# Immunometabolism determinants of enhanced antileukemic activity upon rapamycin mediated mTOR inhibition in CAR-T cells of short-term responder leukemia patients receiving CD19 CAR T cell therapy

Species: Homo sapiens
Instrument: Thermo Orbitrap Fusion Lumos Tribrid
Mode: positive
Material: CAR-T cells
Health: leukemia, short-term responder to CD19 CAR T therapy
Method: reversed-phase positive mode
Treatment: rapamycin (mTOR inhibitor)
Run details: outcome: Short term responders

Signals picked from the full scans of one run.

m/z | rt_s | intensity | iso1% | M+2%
414.2487 | 965 | 5.3e5 | - | -
421.3680 | 965 | 1.3e6 | - | -
490.3013 | 965 | 8.8e5 | - | -
438.3792 | 965 | 6.2e5 | - | -
250.1438 | 965 | 6.1e5 | - | -
313.2011 | 965 | 5.3e5 | - | -
403.2318 | 965 | 4.8e5 | - | -
388.2546 | 965 | 4.5e5 | - | -
225.1123 | 966 | 1.0e6 | - | -
257.1384 | 966 | 8.8e5 | - | -
446.3115 | 966 | 6.8e5 | - | -
171.1492 | 966 | 6.5e5 | - | -
230.1396 | 966 | 6.5e5 | - | -
519.5137 | 966 | 6.1e5 | - | -
153.0546 | 966 | 5.0e5 | - | -
276.1440 | 966 | 4.7e5 | - | -
203.1430 | 966 | 4.6e5 | - | -
409.1837 | 967 | 1.5e6 | - | -
341.1955 | 967 | 1.4e6 | - | -
278.1598 | 967 | 1.2e6 | - | -
251.1642 | 967 | 1.1e6 | - | -
510.4883 | 967 | 9.9e5 | - | -
542.4781 | 967 | 9.2e5 | - | -
531.2780 | 967 | 4.7e5 | - | -
348.2381 | 967 | 2.0e6 | - | -
253.1799 | 967 | 1.4e6 | - | -
808.5840 | 967 | 9.5e5 | - | -
471.1053 | 967 | 9.3e5 | - | -
383.2431 | 967 | 8.5e5 | - | -
427.2696 | 967 | 7.4e5 | - | -
276.1805 | 967 | 7.3e5 | - | -
289.1648 | 967 | 6.7e5 | - | -
167.0702 | 967 | 6.4e5 | - | -
468.2804 | 967 | 5.8e5 | - | -
666.6393 | 967 | 5.5e5 | - | -
154.0863 | 967 | 5.5e5 | - | -
522.2914 | 967 | 5.3e5 | - | -
346.2587 | 967 | 5.1e5 | - | -
335.2212 | 967 | 5.0e5 | - | -
265.1797 | 967 | 4.9e5 | - | -
477.2880 | 967 | 4.6e5 | - | -
330.1912 | 968 | 1.1e6 | - | -
554.4782 | 968 | 6.7e5 | - | -
376.2694 | 968 | 6.4e5 | - | -
138.0994 | 968 | 5.8e5 | - | -
277.1794 | 968 | 5.3e5 | - | -
470.2597 | 968 | 5.1e5 | - | -
437.4357 | 968 | 1.0e6 | - | -
256.1544 | 968 | 9.1e5 | - | -
249.1485 | 968 | 8.1e5 | - | -
221.1174 | 968 | 6.9e5 | - | -
552.5349 | 968 | 6.3e5 | - | -
457.2046 | 968 | 6.0e5 | - | -
316.2484 | 968 | 5.2e5 | - | -
372.2743 | 968 | 5.1e5 | - | -
265.2163 | 968 | 4.9e5 | - | -
484.4363 | 968 | 4.5e5 | - | -
300.1808 | 969 | 1.4e6 | - | -
269.1748 | 969 | 1.2e6 | - | -
125.0960 | 969 | 1.1e6 | - | -
149.0961 | 969 | 9.1e5 | - | -
474.3065 | 969 | 7.9e5 | - | -
319.1944 | 969 | 6.8e5 | - | -
415.2325 | 969 | 5.9e5 | - | -
446.2392 | 969 | 5.8e5 | - | -
393.1888 | 969 | 4.5e5 | - | -
468.4412 | 969 | 2.0e6 | 32 | -
440.4101 | 969 | 1.8e6 | 35 | -
405.3731 | 969 | 1.1e6 | - | -
445.3660 | 969 | 9.1e5 | - | -
219.1381 | 969 | 8.2e5 | - | -
610.1843 | 969 | 7.9e5 | - | -
733.5199 | 969 | 5.5e5 | - | -
575.3041 | 969 | 5.3e5 | - | -
496.4369 | 969 | 5.3e5 | - | -
256.2636 | 969 | 4.9e5 | - | -
111.0440 | 969 | 4.5e5 | - | -
149.1325 | 970 | 6.8e5 | - | -
451.2704 | 970 | 5.4e5 | - | -
495.2976 | 970 | 5.0e5 | - | -
536.3430 | 970 | 4.2e5 | - | -
712.0071 | 971 | 1.0e6 | - | -
149.6212 | 971 | 9.1e5 | - | -
262.1650 | 971 | 8.8e5 | - | -
178.2875 | 971 | 8.6e5 | - | -
223.1695 | 971 | 7.3e5 | - | -
359.1681 | 971 | 6.9e5 | - | -
194.1540 | 971 | 6.6e5 | - | -
213.1123 | 971 | 8.9e5 | - | -
359.2067 | 971 | 6.5e5 | - | -
340.1965 | 971 | 5.2e5 | - | -
400.2696 | 971 | 5.1e5 | - | -
374.2901 | 971 | 4.6e5 | - | -
322.1862 | 972 | 1.7e6 | - | -
494.2961 | 972 | 1.3e6 | - | -
161.0961 | 972 | 8.1e5 | - | -
437.2555 | 972 | 6.6e5 | - | -
467.3015 | 972 | 6.1e5 | - | -
179.1431 | 972 | 6.0e5 | - | -
488.3220 | 972 | 5.5e5 | - | -
279.1953 | 972 | 4.9e5 | - | -
689.4930 | 972 | 1.9e6 | 58 | -
105.9536 | 972 | 1.6e6 | - | -
255.1591 | 972 | 1.3e6 | - | -
343.2114 | 972 | 4.9e5 | - | -
711.5049 | 973 | 7.7e5 | - | -
366.2122 | 973 | 6.0e5 | - | -
123.0935 | 973 | 5.1e5 | - | -
570.5457 | 973 | 4.5e5 | - | -
782.5688 | 974 | 6.6e5 | - | -
146.9770 | 974 | 4.7e5 | - | -
149.6144 | 975 | 1.5e6 | - | -
271.1155 | 975 | 8.2e5 | - | -
250.1438 | 975 | 5.1e5 | - | -
166.0863 | 975 | 4.9e5 | - | -
122.1015 | 976 | 1.4e6 | - | -
239.1491 | 976 | 7.8e5 | - | -
482.4052 | 976 | 6.0e5 | - | -
192.1019 | 976 | 5.7e5 | - | -
483.2946 | 976 | 4.9e5 | - | -
423.2750 | 977 | 5.6e5 | - | -
122.1011 | 978 | 1.5e6 | - | -
421.2608 | 978 | 7.0e5 | - | -
335.1467 | 978 | 5.0e5 | - | -
393.2284 | 978 | 6.4e5 | - | -
488.2859 | 978 | 5.7e5 | - | -
221.1538 | 978 | 5.5e5 | - | -
503.4075 | 979 | 1.0e6 | - | -
552.5352 | 979 | 9.8e5 | - | -
379.2101 | 979 | 7.7e5 | - | -
349.1997 | 979 | 6.6e5 | - | -
437.2547 | 979 | 5.7e5 | - | -
475.2146 | 979 | 5.6e5 | - | -
147.1168 | 980 | 7.5e5 | - | -
561.4495 | 980 | 7.0e5 | - | -
527.2829 | 980 | 6.9e5 | - | -
431.1889 | 980 | 6.8e5 | - | -
522.3278 | 980 | 6.6e5 | - | -
381.1520 | 980 | 6.4e5 | - | -
387.2371 | 980 | 6.2e5 | - | -
571.2721 | 980 | 5.9e5 | - | -
185.1174 | 980 | 5.8e5 | - | -
518.3330 | 980 | 4.7e5 | - | -
513.3872 | 980 | 2.0e6 | 33 | -
323.1849 | 980 | 1.1e6 | - | -
471.2573 | 980 | 7.6e5 | - | -
550.3227 | 980 | 6.7e5 | - | -
335.2205 | 980 | 6.7e5 | - | -
483.2203 | 980 | 6.6e5 | - | -
415.2324 | 980 | 6.4e5 | - | -
577.4441 | 980 | 5.8e5 | - | -
543.2774 | 980 | 5.6e5 | - | -
519.4030 | 980 | 5.3e5 | - | -
319.1947 | 980 | 5.0e5 | - | -
369.1519 | 981 | 8.2e5 | - | -
543.3140 | 981 | 4.5e5 | - | -
491.3735 | 981 | 1.1e6 | - | -
373.0808 | 981 | 7.9e5 | - | -
425.1785 | 981 | 7.0e5 | - | -
456.2283 | 981 | 6.6e5 | - | -
289.1646 | 981 | 6.4e5 | - | -
509.2731 | 981 | 6.0e5 | - | -
520.3119 | 981 | 5.8e5 | - | -
627.3362 | 981 | 5.4e5 | - | -
146.9770 | 981 | 5.3e5 | - | -
611.1680 | 982 | 1.6e6 | 46 | -
593.1576 | 982 | 1.4e6 | - | -
299.0620 | 982 | 1.4e6 | - | -
577.1262 | 982 | 9.2e5 | - | -
297.0827 | 982 | 8.7e5 | - | -
320.1705 | 982 | 7.5e5 | - | -
224.0634 | 982 | 7.2e5 | - | -
521.5289 | 982 | 5.7e5 | - | -
484.2590 | 982 | 5.1e5 | - | -
308.0260 | 983 | 9.3e5 | - | -
469.2042 | 983 | 7.4e5 | - | -
504.3172 | 983 | 6.0e5 | - | -
541.2617 | 983 | 5.9e5 | - | -
613.3194 | 983 | 5.3e5 | - | -
281.0510 | 983 | 9.0e5 | - | -
248.1701 | 983 | 6.8e5 | - | -
122.0911 | 984 | 9.1e5 | - | -
505.4243 | 984 | 5.0e5 | - | -
444.2960 | 984 | 6.7e5 | - | -
332.2432 | 984 | 6.2e5 | - | -
265.1047 | 984 | 5.6e5 | - | -
498.4518 | 985 | 1.0e6 | - | -
559.5167 | 985 | 6.6e5 | - | -
311.2219 | 985 | 5.5e5 | - | -
122.1016 | 985 | 9.9e5 | - | -
778.2297 | 985 | 9.8e5 | - | -
213.1124 | 985 | 8.5e5 | - | -
547.5086 | 985 | 6.8e5 | - | -
349.1989 | 985 | 6.2e5 | - | -
161.0961 | 985 | 6.1e5 | - | -
299.1854 | 985 | 5.7e5 | - | -
527.2470 | 985 | 4.7e5 | - | -
215.1278 | 986 | 7.1e5 | - | -
402.2851 | 986 | 5.6e5 | - | -
166.0862 | 986 | 5.5e5 | - | -
296.1556 | 986 | 5.2e5 | - | -
496.5088 | 986 | 4.8e5 | - | -
209.1172 | 987 | 1.4e6 | - | -
479.4822 | 987 | 9.3e5 | - | -
382.1918 | 987 | 7.0e5 | - | -
481.4251 | 987 | 9.3e5 | - | -
756.5534 | 987 | 5.7e5 | - | -
165.1135 | 988 | 1.3e6 | - | -
244.1544 | 988 | 8.8e5 | - | -
157.0859 | 988 | 7.2e5 | - | -
524.4678 | 988 | 6.2e5 | - | -
365.1939 | 988 | 1.3e6 | - | -
681.4846 | 988 | 6.7e5 | - | -
337.1995 | 988 | 6.5e5 | - | -
484.4363 | 988 | 6.5e5 | - | -
179.1431 | 988 | 5.9e5 | - | -
464.2492 | 988 | 5.7e5 | - | -
428.2331 | 988 | 5.2e5 | - | -
824.5783 | 988 | 4.9e5 | - | -
268.2455 | 988 | 4.6e5 | - | -
362.2535 | 988 | 4.6e5 | - | -
279.1581 | 989 | 9.1e5 | - | -
395.2422 | 989 | 5.1e5 | - | -
344.2430 | 990 | 7.1e5 | - | -
779.2117 | 990 | 6.2e5 | - | -
927.2597 | 990 | 5.4e5 | - | -
681.4270 | 990 | 1.7e6 | - | -
631.3299 | 990 | 1.0e6 | - | -
235.1694 | 990 | 7.5e5 | - | -
339.2160 | 990 | 6.8e5 | - | -
474.2697 | 990 | 6.8e5 | - | -
214.2529 | 990 | 6.3e5 | - | -
1002.2730 | 990 | 6.0e5 | - | -
581.3296 | 990 | 5.9e5 | - | -
209.1537 | 990 | 5.7e5 | - | -
799.5672 | 990 | 5.3e5 | - | -
527.2831 | 991 | 6.5e5 | - | -
537.3044 | 991 | 6.1e5 | - | -
315.1800 | 991 | 5.9e5 | - | -
170.1176 | 991 | 5.1e5 | - | -
123.1167 | 991 | 1.4e6 | - | -
465.2832 | 991 | 9.0e5 | - | -
151.0754 | 991 | 6.6e5 | - | -
154.0862 | 991 | 6.0e5 | - | -
629.3140 | 991 | 5.4e5 | - | -
250.1438 | 991 | 4.8e5 | - | -
353.1940 | 992 | 1.7e6 | - | -
465.2464 | 992 | 1.1e6 | - | -
197.1172 | 992 | 1.0e6 | - | -
339.2894 | 992 | 8.4e5 | - | -
400.2024 | 992 | 6.7e5 | - | -
253.1049 | 992 | 6.5e5 | - | -
321.1312 | 992 | 5.9e5 | - | -
145.1700 | 992 | 5.9e5 | - | -
318.2274 | 992 | 5.8e5 | - | -
192.1019 | 992 | 5.5e5 | - | -
147.1169 | 992 | 5.0e5 | - | -
178.1227 | 992 | 1.3e6 | - | -
1222.3400 | 992 | 1.3e6 | - | -
710.4903 | 992 | 1.1e6 | - | -
525.3039 | 992 | 9.9e5 | - | -
505.4614 | 992 | 8.8e5 | - | -
351.1413 | 992 | 8.0e5 | - | -
703.2134 | 992 | 7.6e5 | - | -
291.1207 | 992 | 7.3e5 | - | -
161.0961 | 992 | 6.2e5 | - | -
311.2218 | 992 | 5.6e5 | - | -
171.1493 | 992 | 5.3e5 | - | -
648.4257 | 993 | 1.2e6 | - | -
325.1259 | 993 | 9.1e5 | - | -
337.1256 | 993 | 6.3e5 | - | -
370.1917 | 994 | 8.9e5 | - | -
556.1719 | 994 | 8.7e5 | - | -
251.1265 | 994 | 1.7e6 | - | -
395.1676 | 994 | 1.1e6 | - | -
687.4146 | 994 | 9.3e5 | - | -
585.2878 | 994 | 7.6e5 | - | -
483.2196 | 994 | 6.9e5 | - | -
543.2775 | 994 | 5.8e5 | - | -
223.1693 | 994 | 4.9e5 | - | -
513.2668 | 995 | 1.7e6 | - | -
682.4591 | 995 | 1.7e6 | 46 | -
283.1154 | 995 | 1.2e6 | - | -
381.2271 | 995 | 9.5e5 | - | -
1220.3433 | 995 | 8.6e5 | - | -
335.2204 | 995 | 8.1e5 | - | -
451.2680 | 995 | 7.8e5 | - | -
489.4667 | 995 | 7.7e5 | - | -
433.4039 | 995 | 7.6e5 | - | -
624.5922 | 995 | 6.9e5 | - | -
550.3227 | 995 | 6.9e5 | - | -
490.3010 | 995 | 6.0e5 | - | -
545.4545 | 995 | 5.6e5 | - | -
430.2433 | 995 | 5.6e5 | - | -
491.4460 | 995 | 5.5e5 | - | -
695.4427 | 995 | 1.4e6 | 52 | -
397.2210 | 995 | 1.0e6 | - | -
409.2589 | 995 | 8.5e5 | - | -
428.2331 | 995 | 8.2e5 | - | -
852.2488 | 995 | 7.7e5 | - | -
215.1276 | 995 | 7.5e5 | - | -
296.1556 | 995 | 7.1e5 | - | -
105.9537 | 995 | 5.3e5 | - | -
388.2012 | 995 | 4.9e5 | - | -
507.4768 | 996 | 1.9e6 | - | -
417.2098 | 996 | 1.4e6 | - | -
260.1493 | 996 | 1.1e6 | - | -
1076.3008 | 996 | 1.0e6 | - | -
426.2182 | 996 | 9.0e5 | - | -
421.2202 | 996 | 8.1e5 | - | -
542.4777 | 996 | 6.9e5 | - | -
500.2541 | 996 | 6.4e5 | - | -
439.3395 | 996 | 6.2e5 | - | -
335.1466 | 996 | 5.6e5 | - | -
339.1786 | 997 | 1.4e6 | - | -
524.5036 | 997 | 1.4e6 | 34 | -
312.1503 | 997 | 1.0e6 | - | -
286.1650 | 997 | 9.1e5 | - | -
525.2671 | 997 | 8.5e5 | - | -
314.1665 | 997 | 8.0e5 | - | -
479.2621 | 997 | 7.8e5 | - | -
363.1781 | 997 | 6.9e5 | - | -
545.2565 | 997 | 6.3e5 | - | -
157.0860 | 997 | 6.2e5 | - | -
225.1486 | 997 | 5.6e5 | - | -
509.2727 | 997 | 5.3e5 | - | -
468.2639 | 997 | 4.5e5 | - | -
536.1652 | 997 | 1.9e6 | 55 | 37
217.1048 | 997 | 1.1e6 | - | -
529.4593 | 997 | 9.2e5 | - | -
403.2313 | 997 | 7.2e5 | - | -
228.2325 | 997 | 6.2e5 | - | -
276.1805 | 997 | 5.9e5 | - | -
277.1794 | 997 | 5.8e5 | - | -
477.2303 | 998 | 1.2e6 | - | -
411.2365 | 998 | 9.5e5 | - | -
321.1681 | 998 | 8.6e5 | - | -
122.0924 | 998 | 7.9e5 | - | -
213.1485 | 998 | 7.2e5 | - | -
431.1887 | 998 | 7.1e5 | - | -
537.2668 | 998 | 6.7e5 | - | -
581.3299 | 998 | 6.1e5 | - | -
589.2831 | 998 | 5.8e5 | - | -
170.1176 | 998 | 4.8e5 | - | -
273.1688 | 998 | 4.5e5 | - | -
441.2463 | 998 | 1.5e6 | - | -
1221.3431 | 998 | 1.1e6 | - | -
237.1106 | 998 | 7.8e5 | - | -
393.2261 | 998 | 7.7e5 | - | -
547.4332 | 998 | 7.2e5 | - | -
299.1854 | 998 | 6.1e5 | - | -
147.1168 | 998 | 6.0e5 | - | -
281.1365 | 999 | 1.8e6 | - | -
515.2462 | 999 | 1.2e6 | - | -
365.1570 | 999 | 1.1e6 | - | -
423.2361 | 999 | 1.1e6 | - | -
555.2774 | 999 | 9.6e5 | - | -
355.2108 | 999 | 9.1e5 | - | -
851.2511 | 999 | 8.1e5 | - | -
587.3037 | 999 | 8.1e5 | - | -
437.2534 | 999 | 7.5e5 | - | -
460.2235 | 999 | 7.3e5 | - | -
597.3250 | 999 | 7.3e5 | - | -
221.1538 | 999 | 6.2e5 | - | -
469.2041 | 999 | 6.0e5 | - | -
161.1325 | 999 | 5.2e5 | - | -
517.2617 | 999 | 2.0e6 | - | -
327.1416 | 999 | 2.0e6 | - | -
401.1782 | 999 | 1.7e6 | - | -
423.1992 | 999 | 1.5e6 | - | -
253.1429 | 999 | 1.5e6 | - | -
293.1365 | 999 | 1.5e6 | - | -
443.2626 | 999 | 1.1e6 | - | -
393.1887 | 999 | 9.9e5 | - | -
1001.2803 | 999 | 9.9e5 | 60 | -
471.2571 | 999 | 8.9e5 | - | -
391.2839 | 999 | 8.9e5 | - | -
486.4517 | 999 | 8.3e5 | - | -
219.1381 | 999 | 7.5e5 | - | -
301.1644 | 999 | 7.1e5 | - | -
435.1988 | 999 | 5.1e5 | - | -
411.1991 | 1000 | 1.9e6 | - | -
309.1685 | 1000 | 1.6e6 | - | -
124.0756 | 1000 | 1.5e6 | - | -
369.2261 | 1000 | 1.3e6 | - | -
467.2251 | 1000 | 1.1e6 | - | -
523.2882 | 1000 | 1.0e6 | - | -
615.3348 | 1000 | 9.9e5 | - | -
491.4072 | 1000 | 9.2e5 | - | -
265.1789 | 1000 | 7.4e5 | - | -
327.2164 | 1000 | 7.1e5 | - | -
248.1702 | 1000 | 6.9e5 | - | -
633.3454 | 1000 | 6.8e5 | - | -
509.2354 | 1000 | 6.6e5 | - | -
543.3143 | 1000 | 6.4e5 | - | -
927.2613 | 1000 | 6.3e5 | - | -
517.2981 | 1000 | 6.0e5 | - | -
513.2302 | 1000 | 6.0e5 | - | -
541.2985 | 1001 | 1.4e6 | - | -
435.4197 | 1001 | 1.2e6 | - | -
